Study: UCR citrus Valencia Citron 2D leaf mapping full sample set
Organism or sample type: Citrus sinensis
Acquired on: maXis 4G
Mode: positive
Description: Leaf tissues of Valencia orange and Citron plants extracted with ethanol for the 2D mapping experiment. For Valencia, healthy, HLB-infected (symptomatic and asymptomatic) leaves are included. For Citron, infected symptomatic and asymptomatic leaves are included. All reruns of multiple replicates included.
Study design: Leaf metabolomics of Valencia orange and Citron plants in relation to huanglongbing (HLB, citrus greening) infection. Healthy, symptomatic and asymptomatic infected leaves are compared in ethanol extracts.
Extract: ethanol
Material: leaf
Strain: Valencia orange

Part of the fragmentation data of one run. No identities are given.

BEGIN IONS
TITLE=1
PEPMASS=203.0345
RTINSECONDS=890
197.8876 80
184.8971 86
181.9720 249
180.9815 249
178.9798 232
177.9839 76
169.9912 69
167.9594 100
163.9673 176
162.9677 145
162.9272 76
162.0081 629
160.9560 76
152.9335 104
150.9535 76
146.9215 80
144.9769 69
143.9966 595
136.9669 118
134.9963 83
133.9733 69
131.9637 394
129.9418 69
121.9659 999
119.9366 86
118.9449 259
101.0394 69
84.9574 315
END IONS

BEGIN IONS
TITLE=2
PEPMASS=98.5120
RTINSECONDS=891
96.9985 147
96.0085 555
91.0090 87
90.9461 41
87.0038 999
82.9935 64
77.9994 76
77.0010 73
END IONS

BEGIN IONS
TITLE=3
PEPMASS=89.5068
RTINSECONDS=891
88.0058 26
87.0040 999
86.0058 58
82.9967 95
77.9987 331
END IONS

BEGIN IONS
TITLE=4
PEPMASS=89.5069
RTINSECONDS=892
88.0035 36
87.0042 999
86.0069 73
82.9957 46
77.9990 285
77.0033 32
END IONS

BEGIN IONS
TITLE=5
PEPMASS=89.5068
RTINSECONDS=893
87.0037 999
86.0065 151
82.9949 20
77.9981 315
77.0015 26
END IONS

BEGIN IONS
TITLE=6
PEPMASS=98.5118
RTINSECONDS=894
97.0091 65
96.0091 537
90.9445 56
89.0070 69
88.0240 54
87.0043 999
82.9999 65
78.9972 54
78.0379 67
77.9999 462
END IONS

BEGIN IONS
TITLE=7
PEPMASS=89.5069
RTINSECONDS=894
88.0038 23
87.0039 999
86.0070 81
82.9960 37
77.9984 257
76.9996 21
END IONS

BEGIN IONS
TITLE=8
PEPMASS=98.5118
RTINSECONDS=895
96.0096 548
95.0130 106
93.9551 96
89.0089 76
88.0212 54
88.0020 72
87.0030 999
86.0060 294
79.0012 54
77.9988 131
END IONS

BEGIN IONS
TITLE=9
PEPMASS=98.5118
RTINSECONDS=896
97.0079 127
96.0088 598
90.9466 118
89.9625 49
87.0035 999
86.0068 239
77.9982 357
END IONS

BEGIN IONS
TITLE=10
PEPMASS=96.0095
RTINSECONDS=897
96.0088 241
89.9628 27
89.0040 48
88.0059 68
87.0041 999
86.9312 23
86.0070 67
82.9962 118
78.9984 72
77.9987 441
77.0001 30
END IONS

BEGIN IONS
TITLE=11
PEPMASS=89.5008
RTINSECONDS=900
87.0043 999
83.8878 67
77.9995 507
77.0053 155
END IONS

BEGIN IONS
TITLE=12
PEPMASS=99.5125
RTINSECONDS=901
98.0084 65
97.0116 59
96.0088 188
92.9993 34
91.0014 43
90.9889 42
90.9468 30
90.0071 48
88.0053 122
87.0045 999
86.0068 49
83.9981 40
82.9963 74
79.0003 20
77.9986 635
END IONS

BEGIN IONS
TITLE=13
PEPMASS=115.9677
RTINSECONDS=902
115.9659 142
113.9649 999
112.9517 77
111.9688 102
109.9419 219
108.9560 89
108.9372 74
105.9520 83
102.9459 77
101.9442 179
100.9418 188
99.9455 188
98.9770 77
96.9977 108
96.0097 200
94.0140 173
92.9463 92
91.0017 99
90.9467 586
89.0005 179
88.0029 207
87.0045 721
86.0069 222
84.9585 108
82.9964 114
78.0147 65
77.9986 416
76.9311 65
END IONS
